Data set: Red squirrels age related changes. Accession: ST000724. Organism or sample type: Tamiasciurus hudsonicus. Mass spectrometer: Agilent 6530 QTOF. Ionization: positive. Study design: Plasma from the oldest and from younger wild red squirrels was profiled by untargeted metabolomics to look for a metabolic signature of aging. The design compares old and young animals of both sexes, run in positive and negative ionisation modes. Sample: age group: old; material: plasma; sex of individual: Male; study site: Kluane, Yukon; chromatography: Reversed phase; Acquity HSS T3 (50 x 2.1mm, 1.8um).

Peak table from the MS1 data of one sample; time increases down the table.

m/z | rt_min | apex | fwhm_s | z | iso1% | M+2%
720.556 | 24.42 | 5.3e3 | 3 | 1 | 53 | -
790.556 | 24.42 | 4.8e3 | 5 | - | - | -
798.530 | 24.42 | 3.3e3 | 4 | 2 | 102 | -
740.525 | 24.42 | 1.1e4 | 3 | 1 | 47 | -
716.522 | 24.50 | 1.7e4 | 4 | 1 | 43 | 14
337.168 | 24.50 | 5.9e3 | 5 | 1 | 30 | -
777.542 | 24.51 | 1.6e4 | 4 | 2 | 99 | -
770.570 | 24.51 | 1.3e4 | 4 | 1 | 49 | -
478.329 | 24.51 | 1.3e4 | 4 | 1 | 27 | -
790.541 | 24.51 | 1.2e4 | 3 | 1 | 43 | -
778.543 | 24.51 | 9.5e3 | 5 | 1 | 26 | -
786.531 | 24.51 | 8.7e3 | 3 | 2 | 89 | -
771.566 | 24.51 | 6.4e3 | 5 | - | - | -
591.263 | 24.51 | 6.4e3 | 4 | 1 | 41 | -
406.747 | 24.51 | 4.1e3 | 4 | 2 | 51 | -
420.260 | 24.51 | 3.4e3 | 6 | - | - | -
804.553 | 24.52 | 1.5e4 | 5 | 1 | 79 | -
854.567 | 24.52 | 7.1e3 | 4 | 1 | 53 | -
407.749 | 24.52 | 6.1e3 | 4 | 2 | 46 | -
754.574 | 24.52 | 5.1e3 | 5 | 1 | 56 | -
789.543 | 24.52 | 3.6e3 | 6 | - | - | -
410.761 | 24.52 | 3.1e3 | 4 | 2 | 62 | -
799.544 | 24.52 | 2.9e3 | 8 | - | - | -
814.565 | 24.52 | 5.5e3 | 4 | - | - | -
141.959 | 24.52 | 5.4e3 | 5 | - | - | -
743.602 | 24.52 | 4.4e3 | 3 | 1 | 56 | -
842.537 | 24.52 | 3.3e3 | 3 | - | - | -
802.549 | 24.53 | 1.3e4 | 3 | 2 | 91 | -
812.036 | 24.53 | 5.6e3 | 4 | - | - | -
806.054 | 24.53 | 5.2e3 | 4 | - | - | -
432.754 | 24.53 | 4.0e3 | 4 | - | - | -
807.043 | 24.53 | 2.8e3 | 3 | - | - | -
827.556 | 24.54 | 7.4e3 | 2 | 2 | 100 | -
361.167 | 24.54 | 4.4e3 | 3 | - | - | -
432.759 | 24.54 | 3.6e3 | 5 | - | - | -
836.548 | 24.54 | 3.5e3 | 3 | 2 | 94 | -
772.582 | 24.55 | 7.5e3 | 5 | - | - | -
730.574 | 24.55 | 6.0e3 | 4 | 1 | 52 | 22
791.049 | 24.55 | 3.2e3 | 8 | - | - | -
768.573 | 24.56 | 1.4e4 | 4 | 1 | 45 | -
504.346 | 24.56 | 1.1e4 | 8 | - | - | -
815.560 | 24.56 | 8.1e3 | 4 | 2 | 97 | -
824.546 | 24.56 | 4.0e3 | 5 | 2 | 107 | -
803.556 | 24.62 | 1.8e4 | 7 | 2 | 95 | -
790.571 | 24.62 | 1.2e4 | 10 | - | - | -
805.057 | 24.62 | 4.5e3 | 8 | - | - | -
812.043 | 24.62 | 2.9e3 | 7 | - | - | -
812.547 | 24.62 | 1.1e4 | 6 | 2 | 66 | -
764.526 | 24.62 | 8.5e3 | 4 | 1 | 41 | -
337.167 | 24.62 | 7.7e3 | 11 | - | - | -
617.278 | 24.62 | 6.1e3 | 10 | 1 | 44 | 14
505.350 | 24.62 | 3.3e3 | 9 | - | - | -
700.527 | 24.62 | 2.7e3 | 4 | 1 | 41 | -
420.756 | 24.63 | 5.6e3 | 7 | 2 | 62 | -
419.757 | 24.63 | 4.2e3 | 7 | 2 | 63 | -
783.044 | 24.63 | 3.4e3 | 12 | - | - | -
339.167 | 24.63 | 3.4e3 | 11 | 1 | 24 | -
184.985 | 24.64 | 1.5e4 | 4 | 1 | 7 | 48
748.532 | 24.64 | 9.7e3 | 4 | 1 | 41 | -
141.959 | 24.64 | 6.6e3 | 5 | - | - | -
99.969 | 24.64 | 6.0e3 | 4 | - | - | -
433.265 | 24.64 | 3.7e3 | 9 | 2 | 52 | -
421.756 | 24.64 | 3.4e3 | 7 | 2 | 47 | -
778.065 | 24.64 | 3.3e3 | 4 | - | - | -
886.512 | 24.64 | 2.6e3 | 7 | 1 | 65 | 64
143.959 | 24.65 | 1.8e4 | 4 | - | - | -
168.982 | 24.65 | 1.2e4 | 4 | - | - | -
84.960 | 24.65 | 1.1e4 | 4 | - | - | -
842.568 | 24.65 | 7.9e3 | 4 | 1 | 62 | -
145.954 | 24.65 | 7.4e3 | 4 | - | - | -
385.280 | 24.65 | 6.5e3 | 5 | 2 | 49 | -
141.960 | 24.65 | 5.7e3 | 4 | - | - | -
777.067 | 24.65 | 5.6e3 | 4 | 2 | 95 | -
140.995 | 24.65 | 5.3e3 | 4 | - | - | -
127.957 | 24.65 | 3.6e3 | 4 | - | - | -
169.984 | 24.65 | 2.8e3 | 3 | - | - | -
173.962 | 24.65 | 2.7e3 | 4 | - | - | -
101.965 | 24.65 | 2.7e3 | 4 | - | - | -
381.351 | 24.66 | 5.0e3 | 4 | 1 | 30 | -
478.329 | 24.66 | 4.4e3 | 11 | - | - | -
778.551 | 24.66 | 4.1e3 | 9 | 1 | 71 | -
423.770 | 24.67 | 6.0e3 | 6 | - | - | -
826.575 | 24.67 | 4.0e3 | 5 | 1 | 75 | -
858.598 | 24.67 | 7.7e3 | 8 | 1 | 55 | -
819.058 | 24.69 | 4.2e3 | 11 | - | - | -
781.067 | 24.69 | 2.8e3 | 5 | - | - | -
925.516 | 24.70 | 4.0e3 | 8 | 1 | 62 | 32
823.578 | 24.70 | 3.5e3 | 6 | - | - | -
828.561 | 24.70 | 2.7e3 | 10 | 2 | 57 | -
669.558 | 24.71 | 8.3e3 | 4 | 1 | 48 | -
695.573 | 24.71 | 7.6e3 | 4 | 1 | 55 | 22
671.571 | 24.71 | 5.6e3 | 5 | 1 | 43 | 26
856.582 | 24.72 | 1.4e4 | 6 | 1 | 58 | -
718.576 | 24.72 | 6.9e3 | 6 | 1 | 49 | 18
591.264 | 24.72 | 6.8e3 | 8 | 1 | 44 | -
746.518 | 24.72 | 9.6e3 | 4 | 1 | 45 | -
800.586 | 24.72 | 3.2e3 | 4 | - | - | -
794.053 | 24.72 | 2.7e3 | 6 | - | - | -
816.585 | 24.73 | 1.1e4 | 5 | 1 | 49 | -
814.575 | 24.74 | 7.3e3 | 10 | 1 | 69 | -
417.770 | 24.75 | 5.7e3 | 4 | 2 | 49 | -
386.761 | 24.76 | 6.2e3 | 5 | 2 | 45 | -
829.604 | 24.76 | 3.2e3 | 4 | - | - | -
387.260 | 24.76 | 3.1e3 | 6 | - | - | -
764.552 | 24.77 | 5.0e3 | 5 | 1 | 58 | -
424.777 | 24.77 | 1.0e4 | 7 | - | - | -
605.280 | 24.77 | 5.1e3 | 6 | 1 | 39 | -
116.986 | 24.77 | 2.9e3 | 9 | - | - | -
84.960 | 24.78 | 1.6e4 | 9 | - | - | -
140.995 | 24.78 | 6.9e3 | 9 | - | - | -
792.057 | 24.78 | 6.5e3 | 4 | - | - | -
337.167 | 24.78 | 5.5e3 | 5 | 1 | 25 | 42
414.756 | 24.78 | 4.0e3 | 6 | 2 | 65 | -
142.990 | 24.78 | 3.2e3 | 8 | - | - | -
167.010 | 24.78 | 3.1e3 | 10 | - | - | -
814.065 | 24.78 | 2.8e3 | 4 | - | - | -
159.982 | 24.78 | 2.7e3 | 9 | - | - | -
168.982 | 24.79 | 1.6e4 | 9 | 1 | 21 | -
145.955 | 24.79 | 9.4e3 | 9 | - | - | -
700.528 | 24.79 | 8.1e3 | 4 | 1 | 44 | -
813.598 | 24.79 | 7.8e3 | 8 | - | - | -
492.346 | 24.79 | 7.0e3 | 5 | 1 | 36 | -
820.056 | 24.79 | 4.5e3 | 4 | 1 | 48 | -
798.056 | 24.80 | 6.5e3 | 5 | - | - | -
730.540 | 24.80 | 6.2e3 | 4 | - | - | -
425.277 | 24.80 | 5.6e3 | 8 | - | - | -
800.562 | 24.80 | 4.8e3 | 5 | 2 | 102 | -
173.961 | 24.80 | 3.8e3 | 9 | - | - | -
141.959 | 24.81 | 7.6e3 | 9 | - | - | -
816.568 | 24.82 | 7.3e3 | 3 | 2 | 63 | -
420.756 | 24.82 | 7.8e3 | 5 | - | - | -
127.957 | 24.82 | 4.8e3 | 8 | - | - | -
619.292 | 24.82 | 4.3e3 | 5 | 1 | 43 | 16
825.556 | 24.82 | 4.1e3 | 16 | 2 | 75 | -
506.360 | 24.82 | 4.0e3 | 5 | 1 | 40 | -
433.765 | 24.82 | 3.4e3 | 6 | 2 | 49 | -
788.576 | 24.82 | 3.3e3 | 3 | - | - | -
143.030 | 24.82 | 3.1e3 | 6 | - | - | -
433.268 | 24.82 | 2.7e3 | 3 | - | - | -
504.346 | 24.82 | 2.7e3 | 6 | 1 | 34 | -
814.054 | 24.82 | 2.7e3 | 5 | - | - | -
804.570 | 24.83 | 9.4e3 | 5 | - | - | -
99.969 | 24.83 | 7.6e3 | 9 | - | - | -
796.061 | 24.83 | 4.6e3 | 3 | - | - | -
421.758 | 24.83 | 4.0e3 | 4 | 2 | 52 | -
826.558 | 24.83 | 3.7e3 | 7 | 2 | 60 | -
413.758 | 24.83 | 3.4e3 | 7 | 2 | 49 | -
182.971 | 24.83 | 3.2e3 | 9 | - | - | -
403.772 | 24.84 | 6.6e3 | 4 | 2 | 49 | -
101.965 | 24.84 | 3.3e3 | 9 | - | - | -
805.058 | 24.85 | 4.0e3 | 5 | - | - | -
795.057 | 24.85 | 3.7e3 | 4 | - | - | -
793.056 | 24.85 | 3.5e3 | 6 | - | - | -
766.572 | 24.86 | 1.4e4 | 8 | 1 | 50 | -
726.544 | 24.86 | 1.1e4 | 4 | 1 | 51 | -
822.601 | 24.86 | 1.0e4 | 4 | 1 | 52 | -
840.583 | 24.86 | 3.6e3 | 3 | 1 | 64 | -
844.569 | 24.86 | 3.4e3 | 4 | 1 | 62 | -
748.529 | 24.86 | 3.1e3 | 3 | 1 | 37 | -
818.604 | 24.87 | 1.7e4 | 4 | 1 | 58 | -
787.560 | 24.92 | 3.1e3 | 3 | - | - | -
718.538 | 24.92 | 1.1e4 | 5 | 1 | 45 | 13
788.546 | 24.92 | 1.0e4 | 6 | 2 | 86 | -
771.570 | 24.92 | 5.8e3 | 5 | 2 | 97 | -
781.057 | 24.92 | 5.2e3 | 7 | 1 | 46 | -
776.564 | 24.92 | 2.9e3 | 11 | - | - | -
788.046 | 24.92 | 2.8e3 | 7 | - | - | -
478.330 | 24.93 | 1.8e4 | 7 | 1 | 25 | 6
702.544 | 24.93 | 1.1e4 | 4 | 1 | 45 | 15
339.183 | 24.93 | 9.2e3 | 7 | 1 | 21 | 41
591.262 | 24.93 | 6.8e3 | 7 | 1 | 40 | 14
421.265 | 24.93 | 5.2e3 | 11 | 1 | 24 | -
800.598 | 24.93 | 4.4e3 | 5 | - | - | -
407.757 | 24.93 | 4.3e3 | 8 | 2 | 64 | -
391.776 | 24.93 | 4.2e3 | 8 | 2 | 48 | -
802.573 | 24.93 | 3.0e3 | 4 | - | - | -
759.577 | 24.94 | 4.2e3 | 9 | - | - | -
184.985 | 24.95 | 1.8e4 | 8 | - | - | -
84.960 | 24.95 | 1.5e4 | 8 | - | - | -
186.981 | 24.95 | 7.8e3 | 8 | 1 | 13 | -
141.959 | 24.95 | 7.4e3 | 8 | - | - | -
101.965 | 24.95 | 3.2e3 | 8 | - | - | -
116.986 | 24.95 | 3.0e3 | 8 | - | - | -
168.982 | 24.96 | 1.5e4 | 8 | 1 | 19 | -
733.619 | 24.96 | 1.0e4 | 4 | 1 | 58 | 16
817.063 | 24.96 | 8.9e3 | 4 | 1 | 38 | -
145.954 | 24.96 | 8.7e3 | 8 | - | - | -
99.969 | 24.96 | 7.9e3 | 8 | - | - | -
140.995 | 24.96 | 6.2e3 | 8 | - | - | -
819.583 | 24.96 | 5.9e3 | 6 | - | - | -
825.557 | 24.96 | 4.4e3 | 5 | 2 | 86 | -
820.070 | 24.96 | 4.4e3 | 4 | - | - | -
127.958 | 24.96 | 4.2e3 | 8 | - | - | -
756.585 | 24.96 | 4.1e3 | 8 | - | - | -
425.767 | 24.97 | 4.1e3 | 4 | 2 | 46 | -
167.011 | 24.97 | 2.7e3 | 8 | - | - | -
738.544 | 24.97 | 3.0e3 | 4 | 1 | 62 | -
843.058 | 24.97 | 3.0e3 | 5 | 2 | 86 | -
853.570 | 24.98 | 9.9e3 | 4 | 2 | 110 | -
506.361 | 24.98 | 9.1e3 | 7 | 1 | 37 | 9
